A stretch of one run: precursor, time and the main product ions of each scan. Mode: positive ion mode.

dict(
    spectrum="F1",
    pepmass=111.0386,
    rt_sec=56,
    masses=[99.0136, 96.0085, 93.0284, 88.0260],
    heights=[100, 75, 79, 60]
)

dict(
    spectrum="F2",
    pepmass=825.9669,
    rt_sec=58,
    masses=[825.9630, 823.1126, 823.0099, 822.0005, 782.6771, 695.9243, 676.1732, 583.9269, 582.9138, 581.9399, 563.9206, 488.9286, 473.9503, 469.7314, 451.9451, 451.9113, 449.9019, 420.7841, 419.9256, 359.2383, 357.8981, 355.9095, 346.8119, 319.9359, 313.9372, 282.9699, 265.8966, 263.9035, 262.8969, 250.9178, 245.8915],
    heights=[100, 5, 11, 10, 8, 12, 15, 18, 20, 11, 16, 16, 15, 10, 15, 14, 3, 2, 13, 14, 16, 13, 13, 15, 8, 15, 11, 12, 15, 10, 24]
)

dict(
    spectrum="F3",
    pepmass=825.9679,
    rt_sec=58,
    masses=[825.9615, 822.9975, 822.0410, 801.8696, 799.0294, 779.7879, 745.8475, 726.8862, 724.7707, 721.9637, 703.8008, 694.9529, 693.9418, 675.9562, 670.6946, 615.1253, 604.8052, 583.9175, 582.8083, 581.9229, 559.9199, 515.7849, 513.8003, 469.9254, 449.9189, 447.9056, 434.2618, 431.9409, 358.9144, 356.9173, 263.8939, 246.9182, 245.8947, 227.9275, 157.0815, 105.9130],
    heights=[100, 18, 12, 14, 12, 11, 16, 27, 16, 14, 22, 10, 26, 13, 16, 24, 8, 15, 8, 19, 15, 14, 14, 18, 16, 14, 12, 21, 12, 24, 17, 8, 16, 14, 22, 7]
)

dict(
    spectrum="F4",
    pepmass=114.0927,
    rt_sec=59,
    masses=[114.0903, 108.2148],
    heights=[100, 19]
)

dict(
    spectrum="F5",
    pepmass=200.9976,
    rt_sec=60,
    masses=[178.9760, 176.9711, 161.9674, 159.9683, 158.9661, 142.9796, 141.9521, 113.9722],
    heights=[31, 21, 36, 100, 50, 33, 39, 7]
)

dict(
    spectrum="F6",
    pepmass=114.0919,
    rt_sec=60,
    masses=[114.2525, 114.0911],
    heights=[18, 100]
)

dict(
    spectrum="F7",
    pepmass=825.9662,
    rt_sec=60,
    masses=[825.9670, 823.1982, 805.9221, 756.6686, 738.0877, 726.5002, 701.7243, 700.7872, 693.9315, 689.9883, 657.9670, 649.7879, 600.7394, 566.9365, 548.8687, 542.7800, 498.9533, 470.9170, 470.5202, 451.8268, 362.9024, 358.8842, 354.8172, 340.9322, 338.8980, 315.8951, 303.9061, 299.9347, 275.9051, 270.9383, 254.9671, 230.2654, 122.1400],
    heights=[100, 33, 20, 14, 21, 19, 30, 32, 23, 33, 22, 19, 24, 20, 27, 34, 11, 41, 11, 17, 25, 28, 48, 23, 31, 31, 40, 30, 44, 19, 29, 4, 33]
)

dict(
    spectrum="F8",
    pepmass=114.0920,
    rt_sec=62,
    masses=[114.0889, 100.0730, 97.9544],
    heights=[100, 18, 14]
)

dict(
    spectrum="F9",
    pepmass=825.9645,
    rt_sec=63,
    masses=[825.9654, 822.0149, 801.5426, 797.1418, 784.9196, 703.2730, 693.9727, 689.9984, 681.9126, 661.9910, 610.9018, 582.9135, 581.9201, 581.7478, 469.9078, 453.3406, 431.9323, 382.9942, 337.9034, 335.9000, 318.9231, 272.9346, 263.9131, 242.9327, 209.9499, 183.9083, 129.0479],
    heights=[100, 27, 16, 10, 14, 30, 18, 21, 23, 27, 17, 23, 26, 34, 26, 11, 32, 20, 25, 21, 19, 30, 39, 7, 40, 28, 23]
)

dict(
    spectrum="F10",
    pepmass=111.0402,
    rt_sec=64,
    masses=[99.9079, 99.0120, 98.9920, 79.0143],
    heights=[34, 75, 23, 100]
)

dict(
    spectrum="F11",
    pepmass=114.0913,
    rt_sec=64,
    masses=[114.0936, 97.0632],
    heights=[100, 36]
)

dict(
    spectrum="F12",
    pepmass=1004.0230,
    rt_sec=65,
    masses=[945.9868, 945.0156, 944.1167, 944.0273, 943.9744, 932.5284, 932.2067, 906.7689, 872.0406, 868.5454, 840.1672, 813.0651, 793.7496, 792.8313, 754.9792, 749.7392, 700.7341, 665.6890, 657.9972, 603.8566, 481.7459, 453.4209, 448.9029, 82.9262],
    heights=[26, 26, 25, 63, 100, 13, 10, 24, 21, 24, 34, 13, 30, 28, 17, 17, 33, 12, 24, 22, 45, 31, 40, 10]
)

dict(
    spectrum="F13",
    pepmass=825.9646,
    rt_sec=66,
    masses=[825.9641, 823.3407, 821.9951, 806.9381, 711.9404, 694.9474, 693.9273, 690.9755, 690.0090, 677.9991, 523.9525, 470.9169, 469.9210, 465.9947, 432.9205, 427.9507, 427.9054, 360.9169, 357.9094, 356.9134, 337.8923, 336.8918, 293.8947, 245.8931, 228.9099, 168.0344],
    heights=[100, 6, 4, 7, 5, 27, 17, 11, 25, 9, 13, 17, 17, 16, 20, 5, 20, 15, 23, 26, 17, 23, 22, 19, 24, 21]
)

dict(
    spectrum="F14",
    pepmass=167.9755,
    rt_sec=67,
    masses=[167.9795, 151.0977, 149.0593, 148.9743, 144.9570, 130.9633, 125.9861],
    heights=[83, 42, 54, 100, 97, 43, 42]
)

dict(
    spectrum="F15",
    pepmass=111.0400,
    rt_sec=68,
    masses=[111.0372, 109.0436, 107.1030, 101.0439, 97.0300, 96.0095, 88.1137, 88.0260, 87.0035],
    heights=[25, 92, 29, 32, 82, 90, 29, 83, 100]
)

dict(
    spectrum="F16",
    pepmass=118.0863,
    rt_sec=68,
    masses=[118.0864, 98.9506],
    heights=[100, 15]
)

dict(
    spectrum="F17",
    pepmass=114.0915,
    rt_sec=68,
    masses=[114.0919, 114.0657],
    heights=[100, 39]
)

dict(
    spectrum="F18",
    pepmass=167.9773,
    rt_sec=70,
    masses=[152.0890, 151.1002, 148.9889, 132.0782, 131.9686, 125.0952, 117.9215, 84.9571],
    heights=[32, 100, 41, 37, 34, 43, 19, 57]
)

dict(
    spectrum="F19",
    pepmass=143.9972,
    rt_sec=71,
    masses=[143.9989, 127.0751, 121.9776, 116.9650, 95.1205, 91.0583, 81.0686],
    heights=[100, 25, 23, 17, 73, 22, 48]
)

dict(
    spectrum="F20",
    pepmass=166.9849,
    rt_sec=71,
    masses=[151.1368, 151.0986, 149.9830, 149.0836, 148.9756, 144.0203, 144.0013, 131.9092, 126.0799, 125.0529, 124.0900, 116.9671, 113.9617, 109.0602, 107.0496],
    heights=[32, 100, 32, 36, 38, 9, 35, 73, 28, 35, 61, 55, 38, 38, 49]
)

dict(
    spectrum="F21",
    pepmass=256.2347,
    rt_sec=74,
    masses=[242.8400, 239.1512, 238.9985, 237.1887, 226.9383, 219.2129, 210.0164, 203.1421, 177.1617, 177.1114, 149.1346, 138.8992],
    heights=[24, 100, 28, 29, 60, 22, 25, 30, 39, 10, 46, 36]
)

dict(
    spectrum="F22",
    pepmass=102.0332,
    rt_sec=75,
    masses=[99.8425, 99.5309, 88.7531, 88.0260],
    heights=[48, 90, 29, 100]
)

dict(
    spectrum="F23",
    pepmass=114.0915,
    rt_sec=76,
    masses=[114.0937, 94.8086],
    heights=[100, 20]
)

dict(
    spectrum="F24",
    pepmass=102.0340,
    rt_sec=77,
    masses=[100.0254, 97.0301, 92.0837, 88.0232],
    heights=[96, 100, 27, 92]
)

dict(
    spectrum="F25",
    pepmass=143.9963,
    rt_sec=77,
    masses=[143.9965, 121.9688, 108.9876, 88.0205, 84.9606],
    heights=[91, 83, 94, 91, 100]
)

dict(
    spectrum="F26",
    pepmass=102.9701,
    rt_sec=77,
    masses=[100.0353, 88.0225],
    heights=[44, 100]
)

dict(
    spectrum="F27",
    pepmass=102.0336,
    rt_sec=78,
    masses=[99.5312, 97.0340],
    heights=[82, 100]
)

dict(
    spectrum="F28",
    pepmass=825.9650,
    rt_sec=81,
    masses=[825.9590, 822.0182, 821.0211, 763.0089, 744.8326, 732.7023, 727.3580, 714.5900, 711.9832, 708.8993, 704.4022, 694.9424, 693.9639, 693.9502, 693.9344, 692.7222, 582.9091, 581.9400, 561.9304, 544.1611, 531.9415, 510.9654, 469.9301, 418.7925, 371.1592, 350.8926, 339.9016, 337.8997, 315.9058, 265.9031, 264.8798, 259.9303, 253.1199, 245.8914, 226.9232, 186.0064],
    heights=[100, 28, 13, 15, 15, 12, 16, 10, 24, 6, 12, 30, 15, 12, 20, 11, 16, 26, 20, 19, 11, 16, 23, 10, 20, 23, 34, 24, 26, 19, 8, 23, 16, 22, 17, 20]
)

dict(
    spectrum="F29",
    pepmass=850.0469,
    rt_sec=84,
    masses=[847.9592, 836.2773, 836.0532, 815.0227, 811.0152, 809.4421, 809.0040, 807.9993, 772.8699, 757.6644, 729.0479, 692.7380, 676.0287, 675.9758, 588.8615, 544.9730, 523.9567, 515.9746, 482.9776, 472.8432, 461.0089, 451.9453, 440.0101, 434.9416, 429.9395, 424.8680, 391.9279, 328.9701, 319.9289, 299.9167, 290.9204, 257.9055, 256.9741, 250.9077, 244.9200, 232.9156],
    heights=[19, 23, 9, 7, 16, 25, 33, 100, 15, 8, 16, 16, 24, 15, 15, 14, 16, 7, 14, 17, 8, 17, 16, 12, 9, 22, 23, 13, 29, 14, 16, 19, 14, 14, 14, 20]
)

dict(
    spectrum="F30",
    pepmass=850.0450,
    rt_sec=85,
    masses=[850.0397, 847.9647, 847.1660, 811.0092, 809.9914, 809.6624, 809.0088, 808.9760, 808.0047, 805.8542, 789.9796, 747.7759, 698.6785, 679.0244, 675.9922, 635.9672, 565.9334, 564.9454, 559.9668, 458.8430, 453.0192, 440.0057, 433.0240, 432.9619, 431.9615, 429.9517, 411.9534, 391.9395, 389.9624, 359.9394, 342.9355, 340.8844, 340.8587, 328.9808, 229.9518, 226.9052],
    heights=[68, 19, 32, 12, 18, 8, 64, 48, 100, 28, 18, 21, 34, 38, 21, 15, 18, 24, 19, 29, 31, 34, 31, 19, 17, 9, 21, 7, 29, 17, 28, 12, 26, 34, 31, 34]
)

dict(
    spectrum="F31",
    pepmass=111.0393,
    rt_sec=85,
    masses=[105.0147, 100.0352, 99.0129, 97.0300],
    heights=[100, 72, 75, 46]
)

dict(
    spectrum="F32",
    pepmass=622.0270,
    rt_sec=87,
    masses=[622.0339, 620.4366, 619.4219, 578.9846, 570.0504, 563.9158, 557.9974, 545.8315, 540.0229, 524.8265, 477.9923, 475.9864, 457.9916, 457.0519, 453.2053, 429.0287, 404.9866, 399.7231, 373.9716, 300.9640, 289.9547, 287.9407, 270.9382, 269.9378, 254.9226, 249.1253, 245.9444, 225.9599, 132.9866],
    heights=[100, 8, 24, 34, 39, 20, 27, 17, 11, 49, 20, 38, 32, 29, 26, 37, 30, 36, 45, 32, 28, 30, 22, 32, 13, 40, 15, 45, 19]
)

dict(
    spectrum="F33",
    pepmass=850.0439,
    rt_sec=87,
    masses=[850.0530, 835.1277, 809.0347, 808.9900, 807.9959, 776.9703, 766.7859, 732.3794, 711.9777, 697.1188, 695.9698, 684.6359, 676.9954, 675.9831, 650.8373, 636.9151, 583.9478, 564.0027, 563.9841, 563.9670, 554.9072, 543.9771, 543.9498, 523.9480, 501.9462, 478.8099, 469.9684, 431.9445, 429.0906, 360.9283, 359.9425, 348.9736, 320.9109, 243.9409, 209.9472, 201.0704],
    heights=[52, 15, 13, 30, 100, 19, 12, 20, 26, 17, 22, 17, 18, 15, 18, 19, 36, 28, 17, 24, 23, 16, 23, 15, 14, 16, 16, 16, 13, 26, 23, 16, 12, 22, 16, 28]
)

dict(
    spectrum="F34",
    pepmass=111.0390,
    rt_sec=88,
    masses=[108.5355, 107.5128, 107.0433, 101.3998, 99.6638, 99.5289, 99.2296, 98.5121, 96.5137, 90.9445, 87.0088],
    heights=[27, 36, 54, 11, 32, 60, 20, 100, 63, 49, 54]
)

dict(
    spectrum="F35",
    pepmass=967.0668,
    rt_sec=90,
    masses=[964.0062, 962.9695, 930.9155, 926.7896, 923.1559, 922.9987, 922.1469, 922.0112, 853.2355, 845.2235, 789.9578, 677.9786, 569.5669, 565.9669, 539.8571, 453.9550, 450.9063, 449.8390, 320.9289, 299.9202, 246.9214, 106.9549],
    heights=[15, 17, 16, 14, 9, 62, 8, 100, 8, 31, 19, 19, 9, 14, 8, 15, 29, 29, 22, 15, 25, 21]
)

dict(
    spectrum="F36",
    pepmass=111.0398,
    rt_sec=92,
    masses=[100.0970, 100.0830, 99.0120, 97.0281, 96.0067, 91.9712, 88.0205, 87.0076],
    heights=[12, 15, 64, 100, 38, 89, 60, 62]
)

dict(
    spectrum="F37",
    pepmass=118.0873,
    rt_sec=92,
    masses=[118.0870, 118.0698, 117.9669, 116.9638],
    heights=[100, 19, 15, 16]
)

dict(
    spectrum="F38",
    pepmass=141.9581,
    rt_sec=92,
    masses=[125.0641, 120.0466, 111.0351, 86.9587, 83.0223, 82.0255],
    heights=[35, 46, 42, 49, 64, 100]
)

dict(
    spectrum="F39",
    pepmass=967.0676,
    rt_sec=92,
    masses=[943.9350, 941.0604, 925.0417, 924.7515, 924.1652, 924.0283, 923.9235, 923.5308, 923.0203, 922.2021, 922.0107, 888.0236, 874.9562, 821.2039, 731.3851, 729.6872, 723.6638, 703.0842, 699.8514, 679.8076, 677.9863, 677.9532, 657.9574, 655.9499, 644.8672, 565.9576, 545.9901, 475.9566, 453.9510, 433.9598, 342.9322, 276.9068, 250.9173, 247.9441, 231.9217, 166.0255],
    heights=[16, 14, 17, 9, 8, 21, 7, 14, 57, 21, 100, 11, 16, 17, 25, 14, 11, 21, 21, 16, 15, 31, 20, 13, 18, 18, 32, 27, 20, 20, 19, 18, 30, 26, 21, 25]
)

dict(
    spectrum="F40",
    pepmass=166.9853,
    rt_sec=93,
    masses=[151.1024, 148.9720, 143.9956, 133.0877, 132.0714, 131.9572, 131.0772, 130.9611, 84.9571],
    heights=[100, 41, 49, 41, 50, 50, 39, 38, 58]
)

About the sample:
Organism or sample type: Homo sapiens
MS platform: maXis
This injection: time: week 0.5; material: skin swab, Armpit; method: C18 positive ESI, maXis Q-TOF; treatment: personal products before study; clinical group: healthy
Data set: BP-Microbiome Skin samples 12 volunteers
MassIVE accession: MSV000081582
